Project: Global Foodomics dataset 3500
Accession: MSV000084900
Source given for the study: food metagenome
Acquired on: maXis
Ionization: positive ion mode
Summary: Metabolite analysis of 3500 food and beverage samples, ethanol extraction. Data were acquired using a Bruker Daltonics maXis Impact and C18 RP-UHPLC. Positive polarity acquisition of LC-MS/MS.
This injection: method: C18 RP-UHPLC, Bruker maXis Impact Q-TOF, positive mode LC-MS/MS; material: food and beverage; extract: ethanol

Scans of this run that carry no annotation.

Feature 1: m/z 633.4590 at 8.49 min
184.0743 10
304.2618 13
353.2691 64
354.2673 9
633.4590 100

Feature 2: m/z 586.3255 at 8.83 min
81.0704 8
137.1322 63
138.1363 7
266.0476 15
280.0691 9
290.1201 15
292.0669 5
336.1321 26
337.1291 7
362.1433 78
363.1447 23
364.1412 7
390.1377 8
404.1901 5
408.1501 100
409.1515 29
410.1490 13
544.2753 22
545.2910 8
568.3113 13

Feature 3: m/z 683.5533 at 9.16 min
179.1786 10
257.2266 14
274.2552 25
284.2918 7
362.3398 12
540.5179 45
541.5194 26
558.5283 100
559.5322 45
560.5419 10
665.5395 6

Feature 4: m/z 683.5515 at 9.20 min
81.0681 4
109.0997 4
123.1178 4
159.1161 4
179.1778 9
257.2276 14
258.2235 5
274.2546 13
275.2597 4
362.3395 24
363.3425 8
540.5177 51
541.5175 17
558.5281 100
559.5287 45
560.5289 5
665.5389 5

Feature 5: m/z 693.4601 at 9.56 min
184.0726 4
189.1121 3
211.0939 7
227.1283 5
437.2176 6
505.3518 10
506.3519 6
690.5218 3
691.4803 4
693.4623 100

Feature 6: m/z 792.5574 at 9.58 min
121.1014 5
135.1154 5
184.0737 90
185.0763 8
293.2856 4
328.2667 7
367.3236 19
368.3242 6
605.5517 7
651.5372 100
652.5432 45
653.5477 13

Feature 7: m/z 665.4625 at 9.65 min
125.1000 3
184.0731 5
211.0939 7
387.2401 2
409.2245 9
410.2237 3
455.3709 3
456.3766 3
477.3623 10
505.3530 11
622.0390 6
663.4548 10
665.4619 100

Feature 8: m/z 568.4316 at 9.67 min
105.0705 21
107.0847 29
119.0844 55
121.1009 30
131.0860 23
133.1014 55
143.0862 24
145.1015 100
147.1169 45
157.1013 48
159.1176 44
169.1007 21
171.1178 47
173.1322 54
175.1476 42
183.1152 39
185.1338 41
195.1181 24
197.1331 50
199.1471 27
209.1322 47
211.1473 41
217.1581 22
223.1467 23
323.2404 21
338.2614 36
476.3710 48
568.4328 47

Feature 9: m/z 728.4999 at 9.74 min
184.0737 100
337.1060 5
728.5005 42

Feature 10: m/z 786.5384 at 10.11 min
184.0735 100
185.0783 7
651.5391 7
784.5862 7
786.5435 53

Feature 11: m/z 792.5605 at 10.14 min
184.0741 61
185.0775 5
341.3058 6
354.2795 6
367.3264 4
605.5544 4
651.5397 100
652.5425 46
653.5436 11

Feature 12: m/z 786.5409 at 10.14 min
184.0733 100
185.0759 5
341.3040 7
625.5247 10
626.5192 5
651.5350 7
784.5874 6
786.5443 61

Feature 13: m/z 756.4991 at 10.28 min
184.0733 100
185.0783 4
733.4965 5
756.4937 49

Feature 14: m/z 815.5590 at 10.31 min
184.0402 3
184.0730 71
185.0763 5
337.1080 5
389.2589 3
673.5298 6
677.5532 37
678.5587 9
679.4673 4
815.5640 100

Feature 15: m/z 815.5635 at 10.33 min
184.0736 72
185.0760 5
389.2495 4
447.2945 5
505.3268 3
621.4205 4
673.5292 7
677.4581 3
677.5560 22
678.5570 8
679.4677 3
815.5610 100

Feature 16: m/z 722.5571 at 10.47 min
184.0716 3
190.9025 4
284.8140 3
337.2752 7
718.8164 3
719.9894 4
722.5574 100

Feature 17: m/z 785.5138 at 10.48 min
120.9654 4
164.0074 20
184.0732 100
185.0729 5
284.8165 6
623.4996 6
645.4871 17
646.4958 9
647.5017 7
743.4690 11
785.5166 68

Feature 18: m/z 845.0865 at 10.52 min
157.1030 3
184.0739 7
215.1470 2
233.1754 2
313.2010 1
389.2528 3
447.2979 4
505.3383 2
506.3397 2
563.3825 3
564.3778 2
621.4286 4
622.4208 2
679.4568 2
680.4655 1
737.5148 2
795.5471 1
843.5737 7
845.0870 100

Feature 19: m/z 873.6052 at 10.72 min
99.0784 2
117.0864 3
154.0848 2
157.1015 2
175.1319 2
186.1230 4
190.9017 4
389.2561 3
447.2869 2
505.3322 3
563.3793 3
599.5108 4
621.4172 2
679.4650 4
680.4685 2
737.5063 3
738.5095 2
794.0469 2
795.5483 3
854.5733 2
873.6074 100

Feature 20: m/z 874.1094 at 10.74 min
117.0937 2
157.1221 2
175.1321 4
186.1222 2
190.9008 4
389.2490 3
448.2958 1
505.3395 3
563.3748 3
599.5076 2
621.4212 3
622.4107 2
679.4712 2
737.5097 2
795.5536 2
872.5962 5
874.1075 100

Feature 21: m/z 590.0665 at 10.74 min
587.5652 5
590.0675 100

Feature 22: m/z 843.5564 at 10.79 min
184.0745 3
190.9003 4
337.1113 5
533.3358 5
649.4128 6
650.4245 3
707.4642 4
820.5509 3
843.5585 100

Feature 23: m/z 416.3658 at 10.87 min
150.0661 17
151.0753 100
152.0797 13
177.0903 15
191.1064 15
416.3652 17

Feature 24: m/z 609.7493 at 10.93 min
135.0060 3
157.1225 3
190.9015 3
236.2391 4
409.2722 3
447.2896 5
563.3841 4
607.5285 3
609.7491 100

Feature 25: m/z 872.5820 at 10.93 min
145.0910 2
157.1237 3
177.1169 3
200.1258 2
203.0614 2
203.1249 2
229.1422 2
365.1396 2
417.2506 2
475.2865 3
533.3221 2
591.3693 3
649.4194 3
707.4627 4
708.4652 2
765.5060 3
870.1088 3
870.6029 2
872.5805 100

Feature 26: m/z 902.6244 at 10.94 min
117.0915 3
157.1041 4
175.1335 2
186.1223 2
190.8996 1
389.2548 2
447.2899 5
505.3285 2
563.3882 3
621.4210 2
679.4752 4
737.5017 3
795.5585 2
853.5723 2
872.5795 2
900.6622 2
902.6273 100

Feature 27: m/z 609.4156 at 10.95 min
313.2028 3
351.2181 2
380.2468 4
389.2513 2
409.2675 3
438.2868 2
438.7950 2
447.2886 2
505.3393 3
563.3730 2
609.4160 100

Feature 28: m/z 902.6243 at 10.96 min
157.1051 2
175.1324 3
186.1231 2
190.9007 2
215.1399 1
273.1867 2
389.2453 2
447.2950 3
505.3387 3
563.3759 2
621.4198 3
679.4654 2
737.5178 2
738.5056 1
900.6532 2
902.6284 100

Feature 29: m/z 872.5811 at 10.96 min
184.0748 3
190.9010 4
359.1976 2
365.1395 2
476.2791 2
533.3358 2
591.3785 5
592.3777 5
649.3950 2
707.4625 3
765.4865 2
870.0944 3
870.6130 2
872.5789 100

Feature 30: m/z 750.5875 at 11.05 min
184.0725 4
747.5675 5
748.5851 7
750.5877 100

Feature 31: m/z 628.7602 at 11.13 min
117.0906 3
190.9034 3
505.3369 3
563.3801 3
621.4202 3
628.7629 100

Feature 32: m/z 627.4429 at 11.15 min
157.1062 18
166.1279 18
190.8986 21
331.2140 25
389.2538 24
409.2694 29
438.2903 19
447.2977 46
554.3685 28
563.3853 17
564.3732 22
621.4243 34
622.4160 16
623.9865 25
624.0351 100
625.0428 21
625.4069 20

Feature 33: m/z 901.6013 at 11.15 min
190.9041 4
337.0991 4
533.3373 5
649.4035 4
765.5063 5
878.6039 4
899.6375 3
901.6008 100

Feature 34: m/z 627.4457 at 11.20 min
117.0916 39
190.9025 29
231.0766 19
313.2061 26
331.2134 19
380.2455 28
380.7514 23
390.2533 20
409.2667 25
409.7664 37
438.8023 25
447.2944 73
496.3300 33
525.3484 21
545.3744 19
563.3782 21
612.3971 19
621.4271 42
622.4289 24
624.0372 100
624.4218 69
625.0303 23
625.1031 24

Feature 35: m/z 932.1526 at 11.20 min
117.0891 3
157.1160 3
175.1328 2
186.1243 2
233.1730 2
244.1665 2
447.2857 2
505.3327 3
564.3912 2
621.4233 5
679.4633 2
737.4987 2
795.5605 2
853.6069 2
929.1827 2
930.6174 10
932.1494 100

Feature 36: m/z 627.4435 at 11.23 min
175.1329 21
313.1996 15
351.2194 14
371.2408 17
380.2475 42
389.2555 33
409.2745 15
409.7752 24
437.2847 14
438.2903 15
447.2878 36
467.3103 32
467.8189 21
505.3383 37
525.3506 14
563.3872 33
621.4204 49
624.0346 100
624.3896 18
624.4285 40
624.7556 29
625.0340 15
625.0959 18
625.4022 20

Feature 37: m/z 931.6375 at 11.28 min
87.0432 3
115.0728 3
157.1220 3
186.1220 3
190.9059 3
359.2073 2
417.2515 3
475.2828 4
533.3323 3
591.3723 4
592.3760 3
649.4133 3
679.4659 2
707.4564 6
765.5032 3
766.4897 3
928.1312 3
928.6269 3
929.1523 3
931.6360 100

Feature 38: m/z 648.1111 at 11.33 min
135.0049 6
203.0501 5
337.0800 7
337.1101 7
648.1082 100

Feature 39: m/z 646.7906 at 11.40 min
117.0856 26
337.1084 31
342.2256 23
351.2259 24
351.7278 22
380.2477 100
389.2494 54
409.2673 37
409.7691 26
438.2887 44
438.7909 40
447.2952 73
467.3101 30
496.3317 24
497.3385 22
505.3397 31
525.3538 20
525.8605 38
560.5062 49
561.5128 21
583.3979 27
621.4142 35
622.4307 41
643.4554 28
643.7632 33
644.1008 49

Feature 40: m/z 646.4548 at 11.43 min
117.0936 37
157.1228 28
175.1293 28
264.2704 30
313.1954 29
331.2099 38
351.2277 63
380.2460 51
389.2538 80
390.2574 46
409.2631 55
409.7719 43
438.2901 74
438.7987 32
447.2905 84
467.3129 76
467.8163 35
468.3183 29
496.3338 58
505.3378 100
506.3417 34
554.3813 49
563.3870 68
564.3811 33
621.4181 71
622.4241 58
643.4428 67
643.7828 75

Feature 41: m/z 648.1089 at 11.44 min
117.0918 2
176.0629 1
179.0269 1
244.1617 1
264.2684 4
282.2795 1
313.2022 1
331.2140 1
337.1059 3
351.2222 1
371.2340 1
380.2514 2
389.2572 2
409.2663 2
438.2933 2
438.7910 1
447.2975 2
467.3155 1
467.8144 2
496.3318 2
505.3362 2
525.3550 2
563.3774 2
564.3813 1
621.4216 2
622.4268 1
632.0948 1
648.1078 100

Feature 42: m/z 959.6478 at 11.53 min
99.0802 4
258.1658 4
284.8105 4
505.3442 5
533.3307 6
591.3782 7
765.4852 5
823.5273 4
959.6450 100

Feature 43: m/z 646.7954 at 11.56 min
117.0905 47
264.2681 100
331.2104 31
389.2538 72
394.2436 39
423.2700 32
438.2851 45
448.3004 30
467.3090 42
632.4269 35
643.4273 45
643.7610 63
644.4525 35

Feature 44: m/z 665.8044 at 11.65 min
135.0023 40
324.8962 39
380.2501 66
389.2594 40
409.2668 60
417.2426 52
423.2560 42
438.2889 86
447.2958 51
467.3183 37
496.3448 44
496.8445 55
505.3306 51
563.3886 49
651.4368 64
651.7728 40
662.7889 100
663.5095 45

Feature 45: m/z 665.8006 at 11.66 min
99.0805 49
117.0904 39
135.0016 80
175.1297 54
186.1266 39
313.1985 37
351.7289 39
380.2464 51
389.2485 83
409.2625 65
409.7700 45
417.2540 59
423.2642 43
438.2900 96
438.7871 50
447.2950 47
467.3084 44
475.2913 46
496.3226 100
505.3305 64
525.3529 48
526.3522 36
533.3335 57
563.3847 69
612.4203 33
621.4262 59
651.7753 81
652.1036 49

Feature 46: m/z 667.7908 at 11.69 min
117.0918 1
175.1318 1
186.1217 1
331.2151 1
342.2257 1
351.2228 1
365.2246 1
371.2446 1
380.2490 1
380.7469 1
389.2478 1
400.2558 1
409.7658 2
438.2938 4
447.2993 3
467.3153 3
475.2849 1
496.3297 2
496.8354 1
505.3315 1
525.3605 1
533.3267 1
563.3730 1
621.4230 2
622.0395 1
651.4417 2
651.7684 2
667.7897 100

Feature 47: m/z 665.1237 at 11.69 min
99.0807 45
117.0913 36
135.0052 43
186.1279 28
342.2187 40
380.2472 57
389.2518 56
409.2674 74
409.7738 30
417.2463 50
438.2896 89
438.7899 53
447.2978 85
458.3089 28
467.3116 38
467.8107 48
496.3296 44
505.3419 100
525.3554 34
563.3755 31
591.3742 43
621.4244 43
622.4181 32
662.7936 47
663.1201 38
663.4571 36

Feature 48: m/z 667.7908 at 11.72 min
87.0422 1
117.0899 2
157.1037 1
175.1351 1
186.1212 1
331.2116 1
351.2246 1
371.2390 1
380.2515 1
389.2536 3
409.2733 2
409.7778 1
438.2885 1
439.2878 1
447.2939 2
452.2961 1
467.3087 5
467.8060 1
496.3293 2
496.8377 1
505.3350 2
506.3506 1
533.3328 1
563.3788 2
621.4258 2
622.4365 1
651.7738 2
667.7909 100

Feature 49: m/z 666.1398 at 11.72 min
117.0910 30
134.9992 41
157.1059 43
175.1290 43
215.1459 31
313.1977 44
371.2365 33
380.2485 73
389.2519 50
409.2675 62
409.7740 36
438.2903 100
438.7899 48
447.2970 76
452.2871 30
467.3105 84
467.8134 48
496.3283 49
505.3368 63
525.3546 61
554.3710 46
554.8659 52
563.3797 88
621.4071 53
651.7693 48
662.8012 44
663.1180 42

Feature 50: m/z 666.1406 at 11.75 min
117.0868 28
175.1322 28
186.1250 31
233.1698 26
331.2166 44
351.2195 36
371.2378 49
380.2444 39
380.7429 53
389.2535 38
409.2700 60
410.2700 26
438.2922 37
438.7867 31
447.2953 100
467.3159 63
467.8129 55
496.3311 53
505.3354 58
506.3429 34
563.3813 59
621.4207 88
651.7677 49
663.1069 33

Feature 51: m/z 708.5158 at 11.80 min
439.2055 12
440.2086 6
495.2668 61
496.2739 24
497.2753 5
551.3308 83
552.3313 31
553.3474 4
607.3923 100
608.3973 45
609.4001 10
663.4551 89
664.4580 39
665.4634 14
708.5073 10
